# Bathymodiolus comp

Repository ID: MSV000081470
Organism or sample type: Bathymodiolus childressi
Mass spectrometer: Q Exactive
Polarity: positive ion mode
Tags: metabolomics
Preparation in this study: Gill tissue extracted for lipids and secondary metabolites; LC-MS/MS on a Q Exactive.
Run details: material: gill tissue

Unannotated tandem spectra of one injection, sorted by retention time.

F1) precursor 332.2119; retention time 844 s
No., m/z (Th), Abundance
1, 98.985, 47
2, 260.875, 21
3, 268.263, 11
4, 269.267, 30
5, 270.270, 100
6, 271.272, 9
7, 286.855, 7
8, 303.867, 9
9, 304.864, 26
10, 332.212, 92

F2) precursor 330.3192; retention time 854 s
No., m/z (Th), Abundance
1, 98.985, 13
2, 258.877, 2
3, 268.263, 100
4, 269.266, 57
5, 270.270, 3
6, 302.867, 3
7, 330.317, 2

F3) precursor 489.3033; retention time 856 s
No., m/z (Th), Abundance
1, 86.978, 1
2, 104.107, 2
3, 184.073, 2
4, 219.063, 1
5, 278.949, 1
6, 280.020, 1
7, 336.798, 2
8, 362.784, 5
9, 489.304, 100

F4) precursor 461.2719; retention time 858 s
No., m/z (Th), Abundance
1, 104.107, 2
2, 184.073, 2
3, 334.789, 2
4, 340.797, 3
5, 359.028, 5
6, 366.775, 2
7, 381.196, 7
8, 389.249, 2
9, 417.220, 2
10, 461.270, 100

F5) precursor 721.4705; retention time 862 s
No., m/z (Th), Abundance
1, 67.001, 11
2, 104.107, 15
3, 115.984, 2
4, 120.069, 2
5, 233.005, 3
6, 366.126, 2
7, 410.314, 3
8, 551.016, 3
9, 721.470, 100

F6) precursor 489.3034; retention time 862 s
No., m/z (Th), Abundance
1, 104.107, 6
2, 146.982, 3
3, 178.925, 1
4, 285.244, 2
5, 362.781, 3
6, 489.301, 100

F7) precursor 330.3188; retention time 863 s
No., m/z (Th), Abundance
1, 98.985, 14
2, 258.877, 2
3, 268.263, 100
4, 269.267, 59
5, 270.270, 3
6, 302.867, 3

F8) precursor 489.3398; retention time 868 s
No., m/z (Th), Abundance
1, 67.004, 22
2, 104.107, 6
3, 146.982, 14
4, 204.165, 3
5, 264.039, 5
6, 285.242, 4
7, 406.942, 3
8, 418.992, 3
9, 448.799, 3
10, 489.344, 100

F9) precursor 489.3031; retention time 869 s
No., m/z (Th), Abundance
1, 57.070, 2
2, 86.097, 2
3, 104.107, 3
4, 146.982, 3
5, 184.074, 1
6, 264.038, 2
7, 285.242, 5
8, 336.801, 2
9, 362.780, 1
10, 489.302, 100

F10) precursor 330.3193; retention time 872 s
No., m/z (Th), Abundance
1, 98.985, 15
2, 258.877, 2
3, 268.263, 100
4, 269.267, 55
5, 270.270, 2
6, 302.867, 3

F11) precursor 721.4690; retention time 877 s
No., m/z (Th), Abundance
1, 50.947, 3
2, 93.085, 2
3, 98.027, 3
4, 104.107, 4
5, 241.182, 2
6, 359.969, 3
7, 491.335, 3
8, 570.996, 3
9, 721.471, 100

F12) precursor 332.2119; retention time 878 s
No., m/z (Th), Abundance
1, 98.984, 46
2, 259.878, 9
3, 260.875, 28
4, 268.263, 11
5, 269.267, 31
6, 270.270, 100
7, 271.272, 10
8, 303.867, 11
9, 304.864, 32
10, 332.212, 98

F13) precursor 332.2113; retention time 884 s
No., m/z (Th), Abundance
1, 98.985, 52
2, 259.877, 9
3, 260.875, 29
4, 268.263, 12
5, 269.267, 27
6, 270.270, 100
7, 271.273, 10
8, 303.868, 9
9, 304.865, 35
10, 332.212, 97

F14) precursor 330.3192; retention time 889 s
No., m/z (Th), Abundance
1, 98.985, 14
2, 258.877, 3
3, 268.263, 100
4, 269.267, 57
5, 270.270, 3
6, 302.867, 4

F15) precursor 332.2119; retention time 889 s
No., m/z (Th), Abundance
1, 98.985, 47
2, 260.875, 26
3, 268.263, 13
4, 269.267, 25
5, 270.270, 100
6, 271.272, 10
7, 286.854, 9
8, 303.867, 12
9, 304.864, 33
10, 332.212, 89

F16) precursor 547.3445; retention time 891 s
No., m/z (Th), Abundance
1, 51.065, 1
2, 89.060, 2
3, 104.107, 2
4, 274.872, 10
5, 547.343, 100

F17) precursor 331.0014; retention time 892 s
No., m/z (Th), Abundance
1, 98.984, 31
2, 176.989, 2
3, 258.877, 6
4, 268.263, 15
5, 269.267, 100
6, 270.270, 10
7, 302.867, 8

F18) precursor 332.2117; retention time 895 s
No., m/z (Th), Abundance
1, 98.985, 43
2, 259.878, 8
3, 260.875, 25
4, 268.264, 12
5, 269.267, 28
6, 270.270, 100
7, 271.273, 9
8, 303.868, 9
9, 304.865, 25
10, 332.212, 96

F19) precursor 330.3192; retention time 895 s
No., m/z (Th), Abundance
1, 98.985, 17
2, 258.877, 3
3, 268.263, 100
4, 269.267, 72
5, 270.270, 3
6, 302.867, 4
7, 330.315, 2

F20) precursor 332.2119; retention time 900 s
No., m/z (Th), Abundance
1, 98.985, 49
2, 259.877, 9
3, 260.875, 24
4, 268.263, 11
5, 269.267, 28
6, 270.270, 100
7, 271.273, 11
8, 303.868, 10
9, 304.864, 29
10, 332.212, 96

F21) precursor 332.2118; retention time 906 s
No., m/z (Th), Abundance
1, 98.984, 54
2, 260.874, 26
3, 268.263, 11
4, 269.267, 26
5, 270.270, 100
6, 271.273, 9
7, 286.854, 11
8, 303.867, 10
9, 304.864, 30
10, 332.212, 98

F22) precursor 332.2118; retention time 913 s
No., m/z (Th), Abundance
1, 98.985, 52
2, 259.878, 9
3, 260.875, 29
4, 268.263, 11
5, 269.267, 27
6, 270.270, 100
7, 286.854, 10
8, 303.868, 12
9, 304.865, 34
10, 332.212, 98

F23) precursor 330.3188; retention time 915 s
No., m/z (Th), Abundance
1, 98.984, 13
2, 258.877, 3
3, 268.263, 100
4, 269.266, 60
5, 270.270, 3
6, 302.867, 4
7, 330.316, 2

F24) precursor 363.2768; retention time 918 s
No., m/z (Th), Abundance
1, 57.071, 6
2, 59.050, 5
3, 95.086, 5
4, 266.248, 100
5, 267.251, 5
6, 272.873, 5
7, 297.064, 21
8, 302.224, 100
9, 336.803, 16
10, 348.856, 4

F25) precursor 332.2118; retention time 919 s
No., m/z (Th), Abundance
1, 98.984, 60
2, 259.878, 9
3, 260.874, 23
4, 268.263, 13
5, 269.266, 28
6, 270.270, 100
7, 271.272, 10
8, 303.867, 11
9, 304.864, 30
10, 332.212, 100

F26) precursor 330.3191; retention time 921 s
No., m/z (Th), Abundance
1, 98.985, 16
2, 258.877, 3
3, 268.263, 100
4, 269.267, 68
5, 270.270, 3
6, 302.867, 4
7, 330.316, 2

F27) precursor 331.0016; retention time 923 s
No., m/z (Th), Abundance
1, 98.985, 31
2, 176.989, 2
3, 258.877, 6
4, 268.263, 14
5, 269.267, 100
6, 270.270, 10
7, 284.856, 2
8, 302.867, 8

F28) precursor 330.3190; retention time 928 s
No., m/z (Th), Abundance
1, 98.985, 15
2, 258.877, 3
3, 268.263, 100
4, 269.267, 65
5, 270.270, 3
6, 302.867, 4
7, 330.321, 2

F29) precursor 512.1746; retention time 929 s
No., m/z (Th), Abundance
1, 215.179, 13
2, 218.939, 24
3, 221.950, 31
4, 233.190, 30
5, 277.976, 15
6, 297.119, 27
7, 315.129, 17
8, 449.107, 17
9, 451.121, 100
10, 469.132, 33

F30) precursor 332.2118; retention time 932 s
No., m/z (Th), Abundance
1, 98.984, 57
2, 259.877, 8
3, 260.874, 23
4, 268.263, 11
5, 269.266, 27
6, 270.270, 98
7, 271.273, 10
8, 303.867, 12
9, 304.864, 28
10, 332.212, 100

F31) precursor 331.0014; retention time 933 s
No., m/z (Th), Abundance
1, 98.985, 27
2, 176.989, 2
3, 258.877, 7
4, 268.263, 14
5, 269.267, 100
6, 270.270, 10
7, 302.867, 8

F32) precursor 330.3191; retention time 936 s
No., m/z (Th), Abundance
1, 98.985, 13
2, 258.877, 3
3, 268.263, 100
4, 269.266, 55
5, 270.270, 2
6, 302.867, 4

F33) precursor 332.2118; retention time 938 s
No., m/z (Th), Abundance
1, 98.985, 53
2, 259.878, 9
3, 260.875, 28
4, 268.264, 12
5, 269.267, 24
6, 270.270, 94
7, 286.853, 8
8, 303.867, 11
9, 304.865, 30
10, 332.212, 100

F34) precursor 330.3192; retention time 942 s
No., m/z (Th), Abundance
1, 98.985, 19
2, 258.877, 3
3, 268.263, 100
4, 269.267, 71
5, 270.270, 4
6, 302.867, 4
7, 330.315, 2

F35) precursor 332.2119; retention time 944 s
No., m/z (Th), Abundance
1, 98.985, 45
2, 260.875, 26
3, 268.263, 11
4, 269.267, 27
5, 270.270, 94
6, 271.272, 10
7, 286.854, 9
8, 303.867, 9
9, 304.865, 27
10, 332.212, 100

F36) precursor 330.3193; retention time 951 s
No., m/z (Th), Abundance
1, 98.985, 13
2, 258.877, 3
3, 268.263, 100
4, 269.267, 55
5, 270.270, 2
6, 302.867, 3

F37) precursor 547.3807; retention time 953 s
No., m/z (Th), Abundance
1, 85.950, 14
2, 89.060, 31
3, 156.806, 18
4, 190.964, 16
5, 274.873, 100
6, 286.247, 15
7, 292.733, 14
8, 384.802, 15
9, 451.121, 21
10, 473.144, 16

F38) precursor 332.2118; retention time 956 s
No., m/z (Th), Abundance
1, 98.985, 54
2, 260.875, 25
3, 268.264, 10
4, 269.267, 25
5, 270.270, 93
6, 271.273, 8
7, 286.854, 9
8, 303.868, 12
9, 304.865, 29
10, 332.212, 100

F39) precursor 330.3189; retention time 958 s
No., m/z (Th), Abundance
1, 98.985, 16
2, 258.877, 3
3, 268.263, 100
4, 269.267, 57
5, 270.270, 3
6, 302.867, 4

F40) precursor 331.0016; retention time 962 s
No., m/z (Th), Abundance
1, 98.985, 31
2, 176.989, 3
3, 258.877, 7
4, 268.263, 15
5, 269.267, 100
6, 270.270, 10
7, 302.867, 8

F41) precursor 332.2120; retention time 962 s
No., m/z (Th), Abundance
1, 98.985, 55
2, 259.878, 10
3, 260.875, 28
4, 268.263, 13
5, 269.266, 26
6, 270.270, 99
7, 286.853, 11
8, 303.867, 13
9, 304.864, 34
10, 332.212, 100

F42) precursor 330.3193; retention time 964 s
No., m/z (Th), Abundance
1, 98.985, 18
2, 258.877, 3
3, 268.263, 100
4, 269.267, 68
5, 270.270, 3
6, 302.867, 4
7, 330.316, 2

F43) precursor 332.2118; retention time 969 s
No., m/z (Th), Abundance
1, 98.985, 46
2, 259.878, 8
3, 260.875, 25
4, 268.263, 11
5, 269.267, 26
6, 270.270, 86
7, 286.854, 10
8, 303.867, 9
9, 304.864, 31
10, 332.212, 100

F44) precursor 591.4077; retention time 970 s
No., m/z (Th), Abundance
1, 89.060, 2
2, 104.108, 3
3, 139.015, 4
4, 141.817, 2
5, 591.411, 100

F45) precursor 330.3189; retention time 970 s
No., m/z (Th), Abundance
1, 98.985, 17
2, 258.877, 3
3, 268.263, 100
4, 269.267, 57
5, 270.270, 3
6, 302.867, 4

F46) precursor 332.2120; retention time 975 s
No., m/z (Th), Abundance
1, 98.985, 52
2, 260.875, 28
3, 268.263, 11
4, 269.267, 26
5, 270.270, 98
6, 271.273, 9
7, 286.854, 8
8, 303.867, 10
9, 304.865, 32
10, 332.212, 100

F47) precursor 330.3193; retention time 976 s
No., m/z (Th), Abundance
1, 98.985, 16
2, 258.877, 3
3, 268.263, 100
4, 269.267, 56
5, 302.867, 4
6, 330.317, 2

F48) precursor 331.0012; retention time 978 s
No., m/z (Th), Abundance
1, 98.984, 31
2, 176.989, 2
3, 258.877, 7
4, 268.263, 15
5, 269.266, 100
6, 270.269, 10
7, 302.866, 8

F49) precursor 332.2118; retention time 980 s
No., m/z (Th), Abundance
1, 98.985, 50
2, 259.878, 10
3, 260.874, 29
4, 268.264, 11
5, 269.267, 24
6, 270.270, 96
7, 286.854, 10
8, 303.867, 11
9, 304.865, 36
10, 332.212, 100

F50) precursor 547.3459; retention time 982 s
No., m/z (Th), Abundance
1, 89.060, 2
2, 145.095, 2
3, 184.074, 2
4, 247.098, 2
5, 256.860, 2
6, 274.872, 7
7, 354.829, 2
8, 451.122, 2
9, 512.260, 2
10, 547.352, 100

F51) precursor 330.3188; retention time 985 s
No., m/z (Th), Abundance
1, 98.984, 13
2, 258.877, 3
3, 268.263, 100
4, 269.266, 57
5, 270.270, 2
6, 302.867, 4

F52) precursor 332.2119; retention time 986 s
No., m/z (Th), Abundance
1, 98.985, 49
2, 259.877, 9
3, 260.875, 29
4, 268.263, 11
5, 269.267, 25
6, 270.270, 92
7, 271.273, 10
8, 303.867, 12
9, 304.864, 32
10, 332.212, 100

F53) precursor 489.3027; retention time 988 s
No., m/z (Th), Abundance
1, 56.084, 1
2, 104.107, 4
3, 165.142, 1
4, 264.040, 1
5, 336.803, 1
6, 362.783, 4
7, 418.999, 1
8, 431.218, 1
9, 446.172, 2
10, 489.297, 100

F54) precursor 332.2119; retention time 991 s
No., m/z (Th), Abundance
1, 98.985, 45
2, 260.875, 27
3, 268.263, 11
4, 269.267, 26
5, 270.270, 90
6, 271.273, 9
7, 286.853, 10
8, 303.867, 9
9, 304.864, 30
10, 332.212, 100

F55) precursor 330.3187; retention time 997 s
No., m/z (Th), Abundance
1, 98.984, 21
2, 258.877, 4
3, 268.263, 100
4, 269.266, 70
5, 270.270, 4
6, 302.867, 5
7, 330.317, 2

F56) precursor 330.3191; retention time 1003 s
No., m/z (Th), Abundance
1, 98.985, 15
2, 258.877, 3
3, 268.263, 100
4, 269.267, 58
5, 270.270, 3
6, 302.867, 4
7, 330.318, 2

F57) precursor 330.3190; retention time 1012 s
No., m/z (Th), Abundance
1, 98.985, 15
2, 258.877, 3
3, 268.263, 100
4, 269.267, 56
5, 270.270, 2
6, 302.867, 4

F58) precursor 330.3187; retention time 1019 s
No., m/z (Th), Abundance
1, 98.984, 15
2, 258.877, 3
3, 268.263, 100
4, 269.266, 57
5, 270.269, 2
6, 302.867, 4

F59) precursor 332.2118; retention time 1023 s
No., m/z (Th), Abundance
1, 98.985, 44
2, 260.875, 34
3, 268.264, 10
4, 269.267, 25
5, 270.270, 89
6, 271.272, 10
7, 286.854, 11
8, 303.867, 14
9, 304.864, 35
10, 332.212, 100

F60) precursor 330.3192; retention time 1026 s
No., m/z (Th), Abundance
1, 98.985, 15
2, 258.877, 3
3, 268.263, 100
4, 269.267, 56
5, 270.270, 2
6, 302.867, 4

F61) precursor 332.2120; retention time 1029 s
No., m/z (Th), Abundance
1, 98.985, 49
2, 259.877, 10
3, 260.875, 31
4, 268.263, 10
5, 269.267, 28
6, 270.270, 82
7, 286.854, 10
8, 303.868, 11
9, 304.864, 35
10, 332.212, 100

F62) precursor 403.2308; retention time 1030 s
No., m/z (Th), Abundance
1, 57.071, 4
2, 129.018, 10
3, 157.013, 8
4, 185.081, 10
5, 283.263, 35
6, 284.268, 7
7, 323.174, 8
8, 341.183, 7
9, 359.138, 7
10, 403.229, 100

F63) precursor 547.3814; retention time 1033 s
No., m/z (Th), Abundance
1, 85.923, 56
2, 89.060, 74
3, 150.886, 57
4, 174.997, 61
5, 184.073, 100
6, 263.879, 70
7, 273.931, 66
8, 274.872, 69
9, 451.118, 69
10, 542.342, 79

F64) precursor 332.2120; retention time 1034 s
No., m/z (Th), Abundance
1, 98.985, 48
2, 259.877, 10
3, 260.875, 29
4, 268.263, 10
5, 269.267, 27
6, 270.270, 90
7, 286.854, 10
8, 303.867, 12
9, 304.865, 35
10, 332.212, 100

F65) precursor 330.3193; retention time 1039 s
No., m/z (Th), Abundance
1, 98.985, 15
2, 258.877, 3
3, 268.263, 100
4, 269.267, 54
5, 270.270, 2
6, 302.867, 4

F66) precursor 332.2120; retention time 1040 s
No., m/z (Th), Abundance
1, 98.985, 52
2, 259.878, 10
3, 260.875, 29
4, 268.264, 10
5, 269.267, 23
6, 270.270, 83
7, 286.854, 9
8, 303.868, 13
9, 304.865, 33
10, 332.212, 100

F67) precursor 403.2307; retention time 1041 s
No., m/z (Th), Abundance
1, 129.018, 10
2, 157.013, 5
3, 185.081, 9
4, 283.263, 37
5, 284.267, 10
6, 323.174, 10
7, 331.209, 5
8, 341.183, 9
9, 359.135, 6
10, 403.230, 100

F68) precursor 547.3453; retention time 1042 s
No., m/z (Th), Abundance
1, 89.060, 4
2, 154.825, 2
3, 274.873, 3
4, 315.132, 2
5, 317.124, 2
6, 423.700, 2
7, 458.069, 2
8, 472.276, 2
9, 547.352, 100

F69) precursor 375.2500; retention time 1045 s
No., m/z (Th), Abundance
1, 66.967, 3
2, 66.970, 12
3, 90.977, 12
4, 91.057, 3
5, 259.053, 3
6, 270.875, 3
7, 330.172, 2
8, 334.804, 11
9, 336.805, 2
10, 375.251, 100

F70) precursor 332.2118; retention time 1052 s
No., m/z (Th), Abundance
1, 98.985, 46
2, 259.878, 9
3, 260.875, 27
4, 268.264, 12
5, 269.267, 25
6, 270.270, 86
7, 286.854, 9
8, 303.867, 11
9, 304.865, 34
10, 332.212, 100

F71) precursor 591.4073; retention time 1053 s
No., m/z (Th), Abundance
1, 89.061, 2
2, 104.107, 7
3, 139.016, 4
4, 170.014, 1
5, 196.985, 1
6, 453.115, 2
7, 497.107, 14
8, 572.105, 2
9, 576.860, 2
10, 591.412, 100

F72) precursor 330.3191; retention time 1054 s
No., m/z (Th), Abundance
1, 98.985, 15
2, 258.877, 3
3, 268.263, 100
4, 269.267, 55
5, 270.270, 2
6, 302.867, 4
7, 330.317, 2

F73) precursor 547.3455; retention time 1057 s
No., m/z (Th), Abundance
1, 66.096, 1
2, 89.060, 4
3, 104.107, 2
4, 133.086, 2
5, 274.874, 3
6, 303.774, 2
7, 311.962, 2
8, 547.350, 100

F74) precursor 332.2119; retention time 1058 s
No., m/z (Th), Abundance
1, 98.985, 43
2, 260.875, 26
3, 268.263, 11
4, 269.267, 23
5, 270.270, 81
6, 271.272, 9
7, 286.854, 10
8, 303.867, 12
9, 304.865, 34
10, 332.212, 100

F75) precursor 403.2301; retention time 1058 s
No., m/z (Th), Abundance
1, 129.019, 7
2, 157.013, 4
3, 185.080, 8
4, 283.263, 35
5, 284.266, 10
6, 323.174, 10
7, 331.209, 4
8, 341.186, 11
9, 359.137, 7
10, 403.229, 100

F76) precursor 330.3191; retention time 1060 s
No., m/z (Th), Abundance
1, 98.985, 13
2, 258.877, 4
3, 268.263, 100
4, 269.266, 53
5, 270.270, 2
6, 302.867, 4

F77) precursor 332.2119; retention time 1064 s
No., m/z (Th), Abundance
1, 98.985, 47
2, 259.878, 9
3, 260.875, 30
4, 268.264, 10
5, 269.267, 23
6, 270.270, 86
7, 286.853, 10
8, 303.867, 11
9, 304.864, 31
10, 332.212, 100

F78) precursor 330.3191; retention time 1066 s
No., m/z (Th), Abundance
1, 98.984, 14
2, 258.877, 3
3, 268.263, 100
4, 269.266, 54
5, 270.270, 3
6, 302.867, 4

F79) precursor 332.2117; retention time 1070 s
No., m/z (Th), Abundance
1, 98.984, 47
2, 259.877, 9
3, 260.875, 29
4, 269.266, 27
5, 270.270, 86
6, 271.273, 8
7, 286.853, 9
8, 303.867, 11
9, 304.864, 34
10, 332.212, 100

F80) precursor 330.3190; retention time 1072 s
No., m/z (Th), Abundance
1, 98.985, 17
2, 258.877, 3
3, 268.263, 100
4, 269.266, 65
5, 270.270, 3
6, 302.867, 4
7, 330.317, 2

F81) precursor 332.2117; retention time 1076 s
No., m/z (Th), Abundance
1, 98.985, 44
2, 259.877, 9
3, 260.875, 25
4, 268.263, 12
5, 269.267, 26
6, 270.270, 83
7, 286.854, 11
8, 303.867, 10
9, 304.864, 30
10, 332.212, 100

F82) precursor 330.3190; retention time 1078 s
No., m/z (Th), Abundance
1, 98.985, 19
2, 258.877, 4
3, 268.263, 100
4, 269.267, 59
5, 270.270, 3
6, 302.867, 5
7, 330.318, 2

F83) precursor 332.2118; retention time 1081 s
No., m/z (Th), Abundance
1, 98.985, 49
2, 259.878, 11
3, 260.875, 31
4, 268.263, 11
5, 269.266, 23
6, 270.270, 84
7, 286.854, 10
8, 303.867, 13
9, 304.864, 38
10, 332.212, 100

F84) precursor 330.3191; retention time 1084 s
No., m/z (Th), Abundance
1, 98.984, 15
2, 258.877, 3
3, 268.263, 100
4, 269.266, 58
5, 270.270, 2
6, 302.867, 4
7, 330.317, 2

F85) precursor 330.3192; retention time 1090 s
No., m/z (Th), Abundance
1, 98.984, 19
2, 258.877, 4
3, 268.263, 100
4, 269.266, 70
5, 270.270, 3
6, 302.867, 4
7, 330.318, 2

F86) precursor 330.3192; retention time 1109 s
No., m/z (Th), Abundance
1, 98.985, 14
2, 258.877, 3
3, 268.263, 100
4, 269.267, 54
5, 270.270, 2
6, 302.867, 4

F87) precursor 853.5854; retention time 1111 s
No., m/z (Th), Abundance
1, 86.097, 3
2, 104.108, 15
3, 225.257, 2
4, 397.674, 2
5, 458.954, 2
6, 756.046, 3
7, 853.585, 100

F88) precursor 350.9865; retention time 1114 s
No., m/z (Th), Abundance
1, 59.050, 11
2, 101.060, 100
3, 139.015, 41
4, 196.974, 6
5, 198.972, 11
6, 272.981, 26
7, 274.873, 21
8, 274.979, 46
9, 290.245, 83
10, 350.986, 41

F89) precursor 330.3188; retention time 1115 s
No., m/z (Th), Abundance
1, 98.985, 13
2, 258.877, 3
3, 268.263, 100
4, 269.266, 53
5, 270.270, 2
6, 302.867, 4
7, 330.318, 2

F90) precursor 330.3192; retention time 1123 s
No., m/z (Th), Abundance
1, 98.985, 15
2, 258.877, 4
3, 268.263, 100
4, 269.267, 60
5, 270.270, 2
6, 302.867, 5

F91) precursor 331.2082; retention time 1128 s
No., m/z (Th), Abundance
1, 98.985, 35
2, 176.989, 3
3, 258.877, 10
4, 268.263, 15
5, 269.267, 100
6, 270.270, 13
7, 284.856, 4
8, 302.867, 12
9, 331.209, 76

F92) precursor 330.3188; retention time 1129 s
No., m/z (Th), Abundance
1, 98.985, 15
2, 258.877, 4
3, 268.263, 100
4, 269.267, 57
5, 270.270, 3
6, 302.867, 4
7, 330.316, 2

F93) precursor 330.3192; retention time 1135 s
No., m/z (Th), Abundance
1, 98.985, 18
2, 258.877, 3
3, 268.263, 100
4, 269.267, 56
5, 302.867, 4

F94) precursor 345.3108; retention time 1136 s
No., m/z (Th), Abundance
1, 95.086, 4
2, 109.101, 3
3, 255.157, 6
4, 266.248, 10
5, 273.166, 5
6, 283.246, 7
7, 284.258, 100
8, 285.262, 6
9, 287.146, 6
10, 345.307, 5

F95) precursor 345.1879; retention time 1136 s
No., m/z (Th), Abundance
1, 81.070, 4
2, 95.086, 5
3, 255.156, 6
4, 266.247, 8
5, 273.167, 4
6, 283.246, 10
7, 284.258, 95
8, 285.261, 7
9, 287.147, 5
10, 345.188, 100

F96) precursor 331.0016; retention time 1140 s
No., m/z (Th), Abundance
1, 98.985, 34
2, 176.989, 2
3, 258.877, 8
4, 268.263, 14
5, 269.267, 100
6, 270.270, 11
7, 284.856, 3
8, 302.867, 9

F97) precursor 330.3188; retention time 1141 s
No., m/z (Th), Abundance
1, 98.985, 16
2, 258.877, 4
3, 268.263, 100
4, 269.267, 61
5, 270.270, 3
6, 302.867, 5
7, 330.318, 2

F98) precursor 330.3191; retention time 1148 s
No., m/z (Th), Abundance
1, 98.985, 15
2, 258.877, 4
3, 268.263, 100
4, 269.267, 58
5, 270.270, 2
6, 302.867, 4

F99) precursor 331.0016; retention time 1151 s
No., m/z (Th), Abundance
1, 98.985, 30
2, 176.989, 3
3, 258.877, 8
4, 268.263, 14
5, 269.267, 100
6, 270.270, 10
7, 284.856, 3
8, 302.867, 10

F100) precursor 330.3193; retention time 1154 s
No., m/z (Th), Abundance
1, 98.985, 17
2, 258.877, 4
3, 268.263, 100
4, 269.267, 70
5, 270.270, 3
6, 302.867, 5
7, 330.318, 2
